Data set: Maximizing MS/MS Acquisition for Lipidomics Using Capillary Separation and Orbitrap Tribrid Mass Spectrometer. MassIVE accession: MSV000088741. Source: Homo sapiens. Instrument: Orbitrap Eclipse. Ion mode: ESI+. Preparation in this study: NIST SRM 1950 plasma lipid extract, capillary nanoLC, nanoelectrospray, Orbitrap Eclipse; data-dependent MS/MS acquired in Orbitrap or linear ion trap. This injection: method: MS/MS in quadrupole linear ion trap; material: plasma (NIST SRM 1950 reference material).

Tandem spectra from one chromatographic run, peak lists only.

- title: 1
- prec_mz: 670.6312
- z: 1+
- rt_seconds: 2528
371.3040 <100>
372.3130 <77>
370.3800 <67>
373.3200 <25>
135.1500 <15>
162.0570 <14>
95.0690 <13>
123.0880 <11>
136.0790 <11>
369.2531 <10>
83.0191 <10>
244.2511 <10>
147.0211 <10>
372.7480 <8>

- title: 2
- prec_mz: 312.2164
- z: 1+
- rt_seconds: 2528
240.0170 <100>
222.0920 <76>
56.9441 <56>
249.1501 <36>
221.0820 <32>
239.0311 <31>
226.0680 <30>
73.0450 <19>
277.1960 <18>
225.0791 <17>
267.1831 <15>
151.1311 <15>
91.0480 <14>
164.9890 <14>

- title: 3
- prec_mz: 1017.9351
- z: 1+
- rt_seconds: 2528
370.3420 <100>
369.3240 <78>
135.1350 <38>
161.1250 <32>
147.1080 <31>
109.1491 <21>
175.1450 <21>
95.0840 <20>
123.1410 <19>
80.9820 <16>
149.0310 <15>
93.1130 <15>
243.2120 <13>
203.1351 <12>

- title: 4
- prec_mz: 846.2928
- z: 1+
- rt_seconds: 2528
239.1050 <100>
225.0300 <83>
221.2121 <81>
299.0080 <46>
184.1160 <41>
369.0330 <39>
549.5100 <36>
286.1790 <26>
575.5910 <25>
547.4940 <25>
167.1020 <22>
295.3280 <20>
313.3501 <18>
149.1920 <18>

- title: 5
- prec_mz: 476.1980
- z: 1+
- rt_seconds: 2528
142.0120 <100>
241.1740 <78>
227.0700 <77>
298.1030 <76>
241.9350 <64>
300.2190 <63>
221.9710 <61>
228.1181 <59>
166.9941 <52>
222.9570 <50>
297.0240 <50>
300.7851 <50>
225.0880 <48>
301.8260 <47>

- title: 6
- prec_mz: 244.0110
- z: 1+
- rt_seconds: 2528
83.0691 <100>
54.9751 <79>
73.0080 <23>
162.0440 <23>
160.0100 <22>
148.0930 <21>
147.0810 <15>
188.0910 <14>
136.1020 <14>
135.1040 <13>
107.1130 <13>
109.1170 <12>
110.0460 <11>
134.1181 <11>

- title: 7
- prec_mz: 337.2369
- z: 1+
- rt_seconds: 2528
249.1911 <100>
221.1080 <93>
56.9101 <92>
277.1771 <84>
175.1630 <54>
87.0160 <53>
203.0121 <45>
95.1200 <35>
109.0601 <27>
319.1811 <26>
189.0331 <26>
239.1670 <25>
231.1131 <25>
235.1250 <24>

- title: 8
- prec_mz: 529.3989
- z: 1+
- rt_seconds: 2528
184.0950 <100>
104.0831 <89>
185.1130 <27>
105.1380 <25>
512.4330 <21>
369.3040 <21>
102.0790 <12>
103.1260 <7>
84.9110 <6>
127.1520 <6>
95.0481 <5>
457.2981 <5>
495.3600 <5>
87.9601 <4>

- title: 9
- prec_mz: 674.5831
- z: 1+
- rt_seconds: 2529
550.8411 <100>
382.7400 <83>
508.9240 <80>
304.0730 <70>
466.9401 <52>
183.9280 <48>
424.7340 <46>
523.7191 <41>
305.0120 <37>
397.6630 <37>
383.1681 <36>
354.6650 <33>
481.8461 <32>
439.6821 <23>

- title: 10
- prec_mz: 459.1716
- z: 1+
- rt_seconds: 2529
383.2540 <100>
300.0291 <74>
159.0490 <72>
226.0600 <69>
225.0500 <59>
167.0060 <57>
149.0370 <55>
222.0140 <47>
239.0831 <41>
299.1970 <34>
239.9440 <29>
221.0430 <29>
119.0110 <21>
72.9840 <18>

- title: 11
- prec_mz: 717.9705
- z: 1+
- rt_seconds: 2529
386.6560 <100>
512.7700 <92>
470.8401 <89>
428.7250 <64>
429.0730 <61>
580.9730 <57>
607.9241 <55>
523.8270 <50>
401.8150 <48>
485.8181 <43>
565.8450 <40>
495.7800 <38>
386.9911 <38>
443.8790 <37>

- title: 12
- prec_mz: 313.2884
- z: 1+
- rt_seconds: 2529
91.0650 <100>
225.1461 <80>
54.9170 <67>
92.1070 <52>
148.9940 <44>
81.1151 <42>
149.9040 <27>
99.0170 <11>
57.0090 <8>
78.9741 <5>
159.1690 <4>
95.1290 <4>
160.0600 <4>
135.0470 <4>

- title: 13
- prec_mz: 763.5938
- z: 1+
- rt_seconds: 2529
184.1001 <100>
185.0480 <35>
186.0470 <31>
114.1090 <8>
187.1240 <4>
359.7081 <3>
115.0421 <2>
745.2570 <2>
377.1601 <2>
328.0150 <2>
507.9900 <2>
125.0221 <1>
86.0610 <1>
432.0800 <1>

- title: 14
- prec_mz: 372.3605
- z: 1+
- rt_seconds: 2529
372.3620 <100>
129.0201 <31>
148.1160 <25>
111.0161 <25>
147.0500 <22>
285.9890 <20>
149.1280 <19>
163.1310 <16>
358.7720 <15>
162.0440 <15>
91.0571 <13>
150.0871 <13>
101.0760 <12>
136.1111 <12>

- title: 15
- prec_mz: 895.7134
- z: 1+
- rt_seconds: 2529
639.3430 <100>
319.2220 <82>
639.6430 <58>
565.8151 <54>
95.0941 <51>
121.1210 <40>
216.1350 <40>
614.1100 <39>
850.1840 <33>
584.6060 <30>
166.1651 <29>
346.1930 <29>
146.9990 <29>
293.6770 <29>

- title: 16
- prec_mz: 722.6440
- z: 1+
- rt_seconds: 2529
74.0100 <100>
364.4080 <16>
76.0590 <14>
95.1301 <14>
225.2831 <7>
216.2430 <6>
574.2510 <6>
122.9570 <6>
161.0080 <6>
184.1330 <5>
135.1571 <5>
361.0870 <5>
337.2020 <5>
109.0471 <5>

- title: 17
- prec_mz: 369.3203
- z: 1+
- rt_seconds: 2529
135.8720 <100>
109.8780 <72>
259.3210 <42>
123.8450 <41>
133.8770 <37>
287.3590 <28>
119.9950 <19>
137.9920 <16>
94.0190 <14>
71.9720 <10>
71.0130 <8>
145.8110 <8>

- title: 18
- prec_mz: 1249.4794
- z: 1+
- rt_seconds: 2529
618.8380 <100>
509.9370 <27>
537.0251 <26>
576.9420 <24>
354.6880 <24>
495.1570 <18>
397.7090 <13>
502.8980 <12>
410.6830 <11>
425.8100 <11>
493.9420 <11>
594.9110 <10>
397.0110 <10>
619.4271 <10>

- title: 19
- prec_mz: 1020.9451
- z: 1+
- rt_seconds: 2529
370.1850 <100>
371.3260 <48>
259.3180 <47>
109.1200 <38>
369.1740 <38>
161.0501 <32>
81.9610 <29>
146.8840 <29>
135.1450 <28>
96.0790 <24>
150.1831 <23>
244.2770 <23>
121.1260 <20>
149.1921 <20>

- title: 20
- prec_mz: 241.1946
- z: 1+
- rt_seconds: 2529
159.1190 <100>
57.0021 <81>
185.1291 <75>
105.0090 <58>
109.0791 <56>
83.0390 <53>
68.9620 <50>
223.0101 <41>
97.0910 <39>
55.0150 <36>
81.0681 <36>
199.1020 <35>
131.0410 <34>
145.0150 <34>

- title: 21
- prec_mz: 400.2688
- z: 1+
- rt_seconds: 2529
400.2650 <100>
249.1940 <89>
88.1010 <85>
277.0530 <77>
267.2050 <76>
295.2520 <47>
239.0570 <36>
129.1730 <33>
199.0460 <33>
147.0710 <33>
56.9400 <31>
165.0391 <31>
220.8441 <27>
101.0280 <27>

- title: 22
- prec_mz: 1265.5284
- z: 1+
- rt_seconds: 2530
147.1091 <100>
354.8700 <72>
584.7521 <61>
612.8361 <55>
159.1760 <55>
382.6940 <53>
594.8900 <53>
232.9541 <51>
606.8470 <45>
215.0560 <40>
592.9271 <40>
595.3611 <38>
148.9550 <38>
503.0211 <38>

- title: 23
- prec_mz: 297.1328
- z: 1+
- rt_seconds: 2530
227.0220 <100>
73.0230 <35>
225.0530 <34>
54.9121 <33>
57.0470 <31>
81.0461 <26>
283.1290 <24>
90.9881 <22>
69.0240 <17>
281.0361 <16>
97.0561 <16>
199.1380 <12>
93.0761 <12>
82.9110 <11>

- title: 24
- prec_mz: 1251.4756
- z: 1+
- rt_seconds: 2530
540.8301 <100>
621.8641 <97>
620.8340 <94>
622.6440 <92>
512.9330 <71>
580.9620 <48>
623.0570 <42>
511.8130 <42>
701.0820 <39>
539.9670 <36>
471.7780 <36>
513.8380 <32>
175.2161 <31>
496.8921 <30>

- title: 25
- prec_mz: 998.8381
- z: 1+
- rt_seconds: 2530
142.0531 <100>
576.4161 <21>
295.0590 <20>
355.9090 <18>
184.1751 <16>
375.0430 <16>
203.1330 <16>
350.9471 <16>
602.7920 <15>
697.9550 <13>
791.8180 <12>
298.9801 <12>
559.0040 <12>
523.5270 <11>

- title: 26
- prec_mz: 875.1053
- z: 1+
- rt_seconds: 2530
577.5430 <100>
601.5780 <96>
575.8260 <95>
576.4370 <8>
603.3710 <4>
578.6671 <1>
81.9780 <1>

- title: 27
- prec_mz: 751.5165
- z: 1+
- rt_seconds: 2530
102.0740 <100>
369.3781 <61>
337.2420 <21>
161.1181 <20>
85.0701 <17>
147.0950 <15>
183.9810 <13>
135.0441 <11>
109.1050 <9>
233.2830 <9>
175.0961 <8>
88.0970 <8>
259.0950 <5>
149.1470 <5>

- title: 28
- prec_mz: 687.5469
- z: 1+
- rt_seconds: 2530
184.0431 <100>
369.2200 <83>
319.2220 <80>
397.2370 <78>
227.0771 <63>
497.5051 <41>
483.6580 <40>
653.4771 <33>
502.2900 <32>
171.1821 <30>
671.4200 <29>
320.1310 <27>
289.1460 <23>
241.2090 <22>

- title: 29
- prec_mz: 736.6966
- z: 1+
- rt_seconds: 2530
88.1171 <100>
184.0211 <31>
89.0301 <12>
86.1200 <4>
81.0530 <3>
367.1610 <2>
355.3330 <2>
95.0941 <2>
185.1091 <2>
381.1031 <2>
475.3900 <2>
189.1990 <2>
219.1760 <2>
123.0420 <1>

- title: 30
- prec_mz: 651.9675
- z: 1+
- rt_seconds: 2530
552.0051 <100>
510.0270 <53>
467.7410 <46>
524.9060 <33>
383.6630 <31>
583.9730 <31>
425.8750 <27>
482.7760 <19>
468.0721 <19>
633.8000 <12>
398.7560 <12>
440.7850 <12>
362.3240 <11>
556.9880 <11>

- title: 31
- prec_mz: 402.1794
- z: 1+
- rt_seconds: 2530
99.1141 <100>
225.9890 <49>
296.1331 <41>
225.0820 <40>
100.0350 <29>
240.0920 <29>
222.0011 <27>
239.0811 <18>
171.0920 <15>
221.0820 <13>
299.1270 <13>
299.9460 <13>
149.0541 <11>
314.1711 <10>

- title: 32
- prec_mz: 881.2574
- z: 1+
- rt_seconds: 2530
536.9820 <100>
467.7941 <63>
577.4190 <53>
354.7350 <52>
618.9761 <50>
604.5570 <44>
599.3410 <42>
509.6770 <39>
410.7840 <31>
382.8451 <31>
306.1790 <28>
481.7900 <24>
594.8560 <23>
511.2600 <22>

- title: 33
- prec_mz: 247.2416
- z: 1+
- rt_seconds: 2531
135.1100 <100>
150.0990 <90>
136.1250 <72>
107.1030 <59>
121.1000 <56>
95.1171 <47>
108.1441 <46>
81.1140 <44>
122.1050 <43>
149.1340 <42>
56.9020 <38>
69.0520 <33>
93.1050 <32>
96.0450 <32>

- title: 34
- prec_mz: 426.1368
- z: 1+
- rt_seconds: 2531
229.0460 <100>
383.7010 <53>
101.0250 <48>
270.8221 <37>
271.1910 <36>
369.7031 <19>
349.2040 <15>
111.0870 <14>
356.8610 <12>
354.8500 <11>
57.0160 <10>
70.9380 <10>
307.3170 <10>
288.9140 <9>

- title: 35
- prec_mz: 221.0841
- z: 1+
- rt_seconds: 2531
148.9801 <100>
91.0031 <28>
72.9751 <15>
93.0090 <14>
177.0410 <9>
56.9570 <6>
121.1410 <5>
75.0181 <5>
95.0340 <5>
92.1110 <5>
109.0441 <4>
97.0960 <4>
89.0130 <4>
181.0980 <4>

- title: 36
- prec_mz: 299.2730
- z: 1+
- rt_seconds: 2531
57.0030 <100>
174.0570 <80>
160.0760 <75>
95.0510 <73>
218.1330 <71>
123.0131 <61>
148.0831 <59>
85.1181 <57>
81.0730 <56>
83.0550 <55>
239.9861 <54>
134.9890 <54>
188.0921 <54>
97.0810 <54>

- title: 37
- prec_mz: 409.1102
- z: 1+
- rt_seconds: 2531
270.9890 <100>
228.9720 <69>
107.0620 <12>
101.0610 <11>
95.0951 <11>
352.7021 <11>
83.0600 <10>
357.7440 <9>
159.0551 <8>
111.1490 <8>
391.0991 <8>
381.3800 <8>
354.9510 <8>
391.4810 <7>

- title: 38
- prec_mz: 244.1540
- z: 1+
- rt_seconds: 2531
83.0930 <100>
54.9771 <78>
148.0311 <33>
162.0941 <32>
72.9791 <22>
160.0260 <22>
136.0450 <21>
188.1290 <21>
135.0990 <21>
95.0510 <18>
134.1370 <17>
147.0621 <15>
161.1010 <13>
96.0480 <12>

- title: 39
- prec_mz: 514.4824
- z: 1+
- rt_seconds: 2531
88.0441 <100>
384.6960 <12>
356.8120 <10>
385.1951 <5>
100.0310 <4>
399.7110 <4>
430.6820 <4>
356.4020 <3>
426.7071 <3>
443.4881 <3>
458.3270 <2>
415.1721 <2>
70.9350 <2>
398.8770 <2>

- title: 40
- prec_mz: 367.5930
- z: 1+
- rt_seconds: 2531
159.0340 <100>
147.0410 <80>
81.0191 <65>
354.0331 <62>
58.9570 <61>
94.9781 <50>
56.9600 <49>
97.0510 <48>
133.0311 <42>
71.0460 <42>
173.0171 <34>
185.1690 <33>
227.1410 <32>
135.1320 <31>

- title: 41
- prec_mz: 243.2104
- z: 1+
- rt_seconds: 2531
147.0661 <100>
161.0551 <69>
135.1131 <68>
95.0871 <65>
133.0780 <49>
109.1031 <48>
187.1210 <45>
149.0771 <34>
121.0731 <32>
107.1131 <30>
105.0930 <27>
93.0861 <22>
119.0960 <22>
173.0840 <20>

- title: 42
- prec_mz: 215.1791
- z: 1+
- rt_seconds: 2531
159.0851 <100>
133.1210 <75>
145.0220 <61>
95.1291 <49>
119.0110 <47>
105.0400 <47>
80.9820 <42>
107.0601 <40>
121.1000 <39>
131.0480 <33>
173.1120 <32>
147.0831 <27>
93.0630 <24>
79.0320 <23>

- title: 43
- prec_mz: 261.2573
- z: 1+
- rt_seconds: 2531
149.1250 <100>
107.1151 <89>
135.0800 <88>
95.0960 <84>
109.1001 <55>
81.0460 <55>
56.9680 <48>
93.1261 <42>
69.0471 <41>
163.1570 <31>
83.0181 <30>
71.0441 <22>
205.2310 <22>
123.1011 <21>

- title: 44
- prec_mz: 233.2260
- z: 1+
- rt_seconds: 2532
173.0510 <100>
217.0201 <86>
154.9770 <73>
111.0021 <60>
107.0141 <25>
95.0950 <24>
150.0160 <23>
122.1121 <22>
83.0410 <21>
55.0370 <20>
96.0900 <20>
93.0130 <16>
121.0980 <16>
108.0020 <15>

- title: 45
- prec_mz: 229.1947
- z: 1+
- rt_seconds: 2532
148.0690 <100>
174.1111 <83>
134.0620 <57>
159.1290 <53>
95.0940 <49>
122.0250 <47>
120.0710 <47>
136.1300 <43>
147.0770 <42>
81.0650 <42>
119.1560 <38>
96.1180 <38>
188.1870 <37>
160.0511 <35>

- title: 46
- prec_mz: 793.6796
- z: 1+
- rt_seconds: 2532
184.0551 <100>
185.0811 <11>
316.2451 <8>
265.2660 <5>
142.1021 <5>
95.1310 <5>
652.6800 <4>
514.8290 <3>
144.0500 <3>
86.0821 <3>
470.7990 <3>
315.3820 <3>
615.6340 <3>
522.4820 <3>

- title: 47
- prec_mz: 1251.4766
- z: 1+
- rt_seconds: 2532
622.7450 <100>
623.8431 <66>
540.6971 <40>
106.9730 <33>
498.7710 <31>
386.8260 <29>
369.3820 <24>
546.2610 <24>
645.8290 <23>
601.8050 <22>
499.8990 <21>
359.1100 <20>
580.7930 <20>
541.8970 <19>

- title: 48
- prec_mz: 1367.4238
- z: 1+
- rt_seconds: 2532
225.0481 <100>
239.0921 <48>
226.9400 <32>
299.1811 <22>
225.9720 <22>
220.9510 <18>
281.2030 <18>
295.0751 <17>
148.8500 <16>
856.2330 <15>
300.0630 <15>
223.1841 <13>
222.0900 <11>
239.9790 <11>

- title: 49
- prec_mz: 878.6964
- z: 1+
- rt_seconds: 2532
579.5670 <100>
578.5830 <90>
577.5281 <66>
580.6260 <61>
604.5811 <56>
184.1310 <55>
603.5540 <46>
605.5900 <45>
581.5760 <36>
95.0710 <25>
576.5460 <21>
81.0691 <18>
602.5770 <18>
83.0461 <13>

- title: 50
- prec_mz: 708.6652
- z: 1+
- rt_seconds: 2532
370.3250 <100>
369.3010 <55>
202.0590 <41>
83.0421 <34>
485.1941 <29>
81.0040 <28>
135.0671 <24>
285.1161 <23>
114.1090 <22>
569.6470 <22>
569.3420 <22>
495.3400 <20>
233.1380 <18>
95.0671 <18>

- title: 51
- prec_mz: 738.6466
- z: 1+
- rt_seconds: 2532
184.0031 <100>
184.9801 <30>
672.5710 <15>
186.0491 <14>
599.6791 <10>
90.9821 <6>
313.1451 <5>
467.4730 <5>
523.4500 <5>
599.3560 <5>
467.0681 <4>
121.1411 <4>
70.9730 <4>
722.6890 <4>

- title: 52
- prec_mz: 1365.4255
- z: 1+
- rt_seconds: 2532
239.0180 <100>
221.1021 <73>
149.1260 <59>
299.1131 <50>
225.1401 <43>
166.9941 <36>
240.1040 <17>
150.1291 <14>
168.8070 <13>
280.9650 <10>
206.8700 <9>
845.0630 <9>
223.0451 <8>
167.8470 <8>

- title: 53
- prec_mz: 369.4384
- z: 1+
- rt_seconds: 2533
147.8690 <100>
135.9470 <60>
133.9830 <21>
151.8540 <9>
70.0540 <9>
93.8830 <9>
108.0320 <7>

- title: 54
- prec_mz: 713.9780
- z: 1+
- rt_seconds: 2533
508.9280 <100>
382.7461 <82>
466.8640 <67>
424.8000 <51>
577.0840 <36>
354.6700 <28>
589.8461 <24>
540.8730 <22>
604.0040 <22>
562.8630 <19>
512.9191 <18>
397.7921 <16>
561.9410 <15>
439.8450 <14>

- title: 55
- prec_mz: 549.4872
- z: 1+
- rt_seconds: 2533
239.0661 <100>
221.1020 <66>
225.0220 <54>
299.0591 <43>
369.0781 <41>
295.1200 <37>
149.0101 <28>
167.0420 <26>
95.0740 <18>
83.0260 <14>
81.0731 <13>
69.0391 <11>
109.1280 <11>
226.9730 <9>

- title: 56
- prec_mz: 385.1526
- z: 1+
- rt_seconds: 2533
227.0800 <100>
225.0940 <72>
241.0210 <65>
223.0390 <48>
358.9141 <38>
73.1061 <37>
301.0910 <34>
296.9830 <33>
91.0610 <31>
226.1600 <27>
239.1310 <27>
148.9850 <24>
166.9241 <21>
299.0030 <21>

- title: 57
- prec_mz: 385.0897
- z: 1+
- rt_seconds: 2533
357.7940 <100>
226.0980 <73>
225.0820 <66>
240.0080 <37>
222.1400 <31>
148.9720 <25>
239.0060 <24>
300.0980 <22>
221.1521 <19>
369.2810 <18>
74.0191 <14>
150.0460 <13>
226.8170 <12>
296.1870 <12>

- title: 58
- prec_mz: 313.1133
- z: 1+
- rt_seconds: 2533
91.0831 <100>
148.9720 <44>
56.9940 <3>
225.0340 <3>
187.1640 <2>
99.0160 <2>
135.1210 <2>
159.0720 <2>
95.1111 <2>
145.1340 <2>
147.0910 <2>
173.0930 <2>
121.0870 <2>
81.0570 <2>

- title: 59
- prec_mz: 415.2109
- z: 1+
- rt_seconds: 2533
119.0431 <100>
120.0891 <49>
345.8971 <12>
90.9930 <9>
129.1050 <7>
110.9270 <6>
73.0301 <6>
71.0780 <5>
216.0780 <5>
74.0880 <5>
85.0440 <4>
102.1180 <4>
133.0810 <4>
99.0451 <3>

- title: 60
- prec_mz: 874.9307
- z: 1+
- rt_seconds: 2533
575.7760 <100>
601.6170 <99>
577.5450 <99>
603.4590 <7>
574.0440 <1>
576.8591 <1>
